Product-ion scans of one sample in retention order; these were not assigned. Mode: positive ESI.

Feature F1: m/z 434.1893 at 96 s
large (> 33 %): [434.1914]
medium (8–33 %): [155.1147,169.0967,249.1778,392.1722]
small (≤ 8 %): [79.0206,115.0028,136.0575,139.0869,173.9800,192.0465,196.1503,240.1673,246.1287,280.8712,309.1591,395.7587,417.1672]

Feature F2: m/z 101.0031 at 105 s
large (> 33 %): [101.0035]
medium (8–33 %): [79.0180,88.0201,95.0073,97.0294]

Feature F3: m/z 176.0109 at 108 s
large (> 33 %): [146.0088]
medium (8–33 %): [106.9989,116.9802,125.0153,129.0167,130.0678,148.0835,155.0141,156.0443,159.0161,164.9795]
small (≤ 8 %): [116.0032,158.0614]

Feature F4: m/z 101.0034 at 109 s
large (> 33 %): [79.0193,88.0236,101.0028]
medium (8–33 %): [97.0289]

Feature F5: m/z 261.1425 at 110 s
large (> 33 %): [84.0460,132.1034,245.1001]
medium (8–33 %): [85.0464,110.9990,130.0520,151.1087,158.0144,171.1015,176.0147,183.0089,186.9954,198.1084,203.0528,204.0674,217.1087,244.1140,257.1126]

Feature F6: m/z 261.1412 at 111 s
large (> 33 %): [86.0976,130.0596,132.1020,142.0551,143.0847,166.0809,195.1171,196.9588,198.1069,217.1548,224.0403,228.1127,244.1211]
medium (8–33 %): [130.0885,148.0618,160.9897,214.1470,218.1147]

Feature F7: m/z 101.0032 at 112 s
large (> 33 %): [101.0037]
medium (8–33 %): [86.0046,88.0231]
small (≤ 8 %): [79.0191,88.0080,89.9401,98.9768]

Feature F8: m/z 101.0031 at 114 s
large (> 33 %): [88.0233,101.0030]
medium (8–33 %): [79.0195,97.0270]
small (≤ 8 %): [95.0106]

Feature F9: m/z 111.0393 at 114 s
large (> 33 %): [87.0044,88.0245,96.0124,99.0137]
medium (8–33 %): [98.9757]

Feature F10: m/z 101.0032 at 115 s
large (> 33 %): [88.0246,97.0287,101.0034]
medium (8–33 %): [79.0159,86.0034]

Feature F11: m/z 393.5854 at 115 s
large (> 33 %): [136.0616,348.0704]
medium (8–33 %): [137.0587,214.0802,216.0733,243.0860,244.0882,359.1386,391.1505,391.8842]
small (≤ 8 %): [139.9939,172.0883,197.0936,198.0649,225.1207,232.0818,332.0058,351.9764]

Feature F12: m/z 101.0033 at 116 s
large (> 33 %): [101.0023]
medium (8–33 %): [79.0177,88.0238,95.0085,97.0290]
small (≤ 8 %): [88.1107,91.9468]

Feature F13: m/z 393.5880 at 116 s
large (> 33 %): [136.0605]
medium (8–33 %): [86.0972,119.0446,137.0602,170.0701,196.0833,225.1187,243.0871,341.1268,348.0367,348.0693,358.1209,386.2040,391.2458]
small (≤ 8 %): [136.0318,216.0690,288.1285,334.1078]

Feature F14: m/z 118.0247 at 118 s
large (> 33 %): [78.0126,97.9824]

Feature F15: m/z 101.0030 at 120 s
large (> 33 %): [97.0291,101.0033]
medium (8–33 %): [88.0248,90.9442,91.0315]
small (≤ 8 %): [88.1066,95.0071]

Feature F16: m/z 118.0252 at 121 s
large (> 33 %): [102.8998]

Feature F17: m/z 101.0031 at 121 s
large (> 33 %): [88.0242,101.0028]
medium (8–33 %): [79.0197,84.9541,86.0053]
small (≤ 8 %): [88.0445]

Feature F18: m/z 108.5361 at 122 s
large (> 33 %): [86.0027,87.0044,95.0105,96.0101,97.0064,98.0154,100.0133,104.0126]

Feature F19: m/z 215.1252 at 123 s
large (> 33 %): [215.1235]
medium (8–33 %): [145.0423,146.0097,148.0258,176.0058,183.0167]
small (≤ 8 %): [86.0534,106.9930,127.1225,136.0623,146.1095,147.0051,148.0060,152.9485,173.9818,176.0623,188.0571,193.0394]

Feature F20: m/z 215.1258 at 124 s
large (> 33 %): [215.1242]
medium (8–33 %): [102.0609,143.1178,165.0746,166.0285,168.9781,170.9991,174.0455,176.0054,192.9567]
small (≤ 8 %): [86.0986,122.1096,123.0829,137.0451,174.9835,188.0740]

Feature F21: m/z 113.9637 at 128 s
large (> 33 %): [90.9448,113.9622]

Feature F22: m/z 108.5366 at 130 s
large (> 33 %): [77.0002,87.0024,95.0109,96.0087,96.0796,105.0178]

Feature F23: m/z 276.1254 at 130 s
large (> 33 %): [276.1243]
medium (8–33 %): [172.1363,230.1137,250.7868,258.1085,274.2232]
small (≤ 8 %): [107.0839,126.0224,147.0569,150.8247,168.9962,197.1257,205.0763,218.1257,229.9990,234.0331,257.1029,263.0807]

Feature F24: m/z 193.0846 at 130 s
large (> 33 %): [83.0498,131.0504,133.1003,149.9866,161.1501,168.0232,169.0231]
medium (8–33 %): [171.9580,176.0374,185.0482]

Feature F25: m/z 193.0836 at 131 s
large (> 33 %): [135.0446,193.0806]
medium (8–33 %): [79.0223,114.0934,115.0162,117.0807,123.9635,126.9980,132.9621,149.0571,150.0124,150.8859,151.0387,160.0755,170.0573,171.0143,171.0400,185.9968]

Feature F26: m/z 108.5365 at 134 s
large (> 33 %): [80.0242,86.0042,86.9869,87.0035,95.0121,96.0085,104.0155,104.9971]

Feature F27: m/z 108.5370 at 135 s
large (> 33 %): [87.0047,93.9985,95.0087,98.0187,105.0166,105.9960]
medium (8–33 %): [98.0428]

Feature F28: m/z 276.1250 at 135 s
large (> 33 %): [276.1283]
medium (8–33 %): [97.0677,121.0754,172.1298,245.1310,259.0993]
small (≤ 8 %): [81.0166,86.0074,153.0357,155.0542,198.0272,198.2241,227.0709,228.9450,230.0523,232.1095,237.0976,246.0565]

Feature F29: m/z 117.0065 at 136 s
large (> 33 %): [106.9941]

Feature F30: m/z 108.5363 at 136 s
large (> 33 %): [86.0051,88.0242,96.0086,107.0155]

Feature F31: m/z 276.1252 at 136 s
large (> 33 %): [276.1265]
medium (8–33 %): [86.9930,116.0500,134.9705,141.9388,142.0314,148.0485,149.1126,155.0464,200.0777,200.9768,205.0138,212.1491,216.1038,230.1238,230.9184,244.1342,252.1413]

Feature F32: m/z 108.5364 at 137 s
large (> 33 %): [77.0202,79.0192,86.0051,94.0131,96.0103,100.8507,107.0186]
medium (8–33 %): [86.0402,94.9930]

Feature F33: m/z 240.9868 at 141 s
large (> 33 %): [162.9727,180.9841,198.9962]
medium (8–33 %): [81.0528,84.9615,100.0387,113.9582,114.0408,126.0541,139.9656,160.0527,163.1045,164.9698,198.0659,203.0382,207.0815,216.0755,240.9844]

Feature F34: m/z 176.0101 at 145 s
large (> 33 %): [116.0049,146.0061]
medium (8–33 %): [125.0086,134.9781,161.0914]
small (≤ 8 %): [153.9392]

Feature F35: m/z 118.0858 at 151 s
large (> 33 %): [118.0863]
medium (8–33 %): [116.0048]

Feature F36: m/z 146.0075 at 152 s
large (> 33 %): [146.0065]
medium (8–33 %): [100.9906,113.0808,114.0527,114.9911,116.0061,116.0643,117.0676,121.9684,129.0880,132.9997,134.9157,136.0085,137.1596]
small (≤ 8 %): [133.9567]

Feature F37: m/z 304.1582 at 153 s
large (> 33 %): [304.1543]
medium (8–33 %): [88.0417,154.1189,287.1366]
small (≤ 8 %): [93.0690,97.0086,107.0888,133.0208,161.0470,166.9447,168.1341,181.1056,184.9616,200.1672,212.1060,258.0690,258.1175,258.1484]

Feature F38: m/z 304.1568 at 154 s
large (> 33 %): [304.1571]
medium (8–33 %): [101.0043,168.1410,200.1603,212.1049,245.1404,258.1163,258.1542]
small (≤ 8 %): [86.9603,88.0390,97.0079,109.1060,138.0996,179.0869,189.0801,195.0666,226.1343,227.9772]

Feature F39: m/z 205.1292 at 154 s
large (> 33 %): [205.1278]
medium (8–33 %): [102.0570,115.0583,125.0713,137.0140,140.0288,145.9262,146.9777,147.0561,147.0698,153.0043,161.0127,162.0767,162.9718,163.1149,180.9634,198.9957,199.9956]

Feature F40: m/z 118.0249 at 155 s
large (> 33 %): [98.9502,107.0154,116.0037]

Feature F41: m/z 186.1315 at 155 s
large (> 33 %): [163.1161,181.1247,186.1303]
medium (8–33 %): [75.0254,98.9789,135.0768,144.9849,146.1077,147.0476,153.9475,159.0065,163.9353,164.1190,168.9202]
small (≤ 8 %): [143.0818,145.1039,165.1074]

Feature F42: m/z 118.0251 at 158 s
large (> 33 %): [79.0229,98.0195,106.9960]

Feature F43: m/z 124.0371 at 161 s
large (> 33 %): [124.0388]
medium (8–33 %): [79.0187,89.0238,91.0149,91.0247,99.0288,100.0387,102.9482,106.9963,109.0418,113.9638]
small (≤ 8 %): [90.0176]

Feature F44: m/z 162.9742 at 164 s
large (> 33 %): [80.9466,84.9585,104.0606,105.0329,107.0477,123.0491,128.0517,137.0334,137.0502,143.0076,145.1045,149.0654,151.0672]
medium (8–33 %): [102.9673,139.9804,162.9728]

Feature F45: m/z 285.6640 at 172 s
large (> 33 %): [215.1196,224.1301,233.1331,242.1349,251.1391,260.1484,272.1543,274.1606]
medium (8–33 %): [79.0203,97.1022,191.1073,217.1598,224.8276,238.9113,243.1402,244.0463,244.8347,263.1595]

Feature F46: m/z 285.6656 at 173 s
large (> 33 %): [79.0211,206.1143,224.1244,242.1359,251.1396,260.1503,272.1540]
medium (8–33 %): [113.0612,169.0217,170.0884,190.1024,199.0927,216.0253,233.1280,245.1447,274.1553,283.1345,283.1700]

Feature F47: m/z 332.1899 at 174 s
large (> 33 %): [332.1893]
medium (8–33 %): [132.0124,253.1467,279.2249]
small (≤ 8 %): [105.0480,133.1003,160.1187,179.0423,212.1152,214.1142,224.1287,245.1320,265.1388,276.1341,312.9899,314.0834,315.1582,323.1534]

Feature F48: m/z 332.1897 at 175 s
large (> 33 %): [332.1896]
medium (8–33 %): [154.1201,183.0726,192.9054,194.9826,198.9051,212.0245,230.1210,237.0234,240.1314,254.9804,270.1353,272.1582,287.1914,293.1608,314.0845,315.0659,322.6934]

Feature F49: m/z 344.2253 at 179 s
large (> 33 %): [344.2243]
medium (8–33 %): [77.0070,81.0705,157.0681,164.0840,195.0292,233.1256,342.1628]
small (≤ 8 %): [107.0849,133.0863,147.1138,177.1189,197.1406,198.9337,298.0526,298.2256,307.8488,326.1866]

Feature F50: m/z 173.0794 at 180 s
large (> 33 %): [150.0136,173.0773]
medium (8–33 %): [130.0597,132.0030,161.0541]
small (≤ 8 %): [79.0207,84.9554,114.0913,117.1003,124.0195,125.9575,137.0987,140.0150,140.0376,153.9761,162.9840,168.0708,170.0376]

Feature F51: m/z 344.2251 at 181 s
large (> 33 %): [344.2290]
medium (8–33 %): [86.0055,113.0927,123.1154,124.1162,134.9662,136.1758,141.0649,208.0729,210.1797,211.1578,236.0278,267.0348,304.1030,322.0790,326.3070]
small (≤ 8 %): [110.0923,284.0838]

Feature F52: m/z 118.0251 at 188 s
large (> 33 %): [95.0099,107.0167,109.1082,118.0233]

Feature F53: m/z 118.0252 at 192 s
large (> 33 %): [99.0042,106.0216,116.0034,116.0244]

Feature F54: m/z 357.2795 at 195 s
large (> 33 %): [357.2750]
medium (8–33 %): [119.0852,133.1010,135.1212,151.1181,161.1319,180.1006,201.1607,221.1250,240.2659,247.0043,263.1044,296.0585,317.1582,317.6548,318.1417,319.1099,326.0645]

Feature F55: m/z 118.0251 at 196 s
large (> 33 %): [78.0124,79.0181,87.9287,106.9995,111.9693,116.0049]

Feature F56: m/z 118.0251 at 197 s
large (> 33 %): [116.0051]
medium (8–33 %): [90.9444,91.0526,107.0030]

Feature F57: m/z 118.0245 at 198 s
large (> 33 %): [86.9044,103.9546,118.0259]

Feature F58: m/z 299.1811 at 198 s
large (> 33 %): [299.1840]
small (≤ 8 %): [79.0545,101.0041,156.0117,178.9495,180.9814,181.0184,189.1461,196.9730,197.9594,218.1949,225.1291,236.0687,240.0685,240.1149,257.2411,261.2188,283.2756]

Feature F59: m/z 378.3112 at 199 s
large (> 33 %): [305.2933,378.3125]
medium (8–33 %): [134.9810,156.9854,252.9240,332.2853,332.3095]
small (≤ 8 %): [114.0538,115.9981,136.1215,157.0893,162.9724,163.9795,213.0036,216.9825,222.0953,351.1718,376.3226]

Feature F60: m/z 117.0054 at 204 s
large (> 33 %): [107.0069,109.0193,117.0070]
medium (8–33 %): [79.0228]

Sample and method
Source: Mus musculus
Acquired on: maXis
Preparation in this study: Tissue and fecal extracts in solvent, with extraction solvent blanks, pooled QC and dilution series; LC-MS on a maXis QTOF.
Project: CalTech murine model autism study
MassIVE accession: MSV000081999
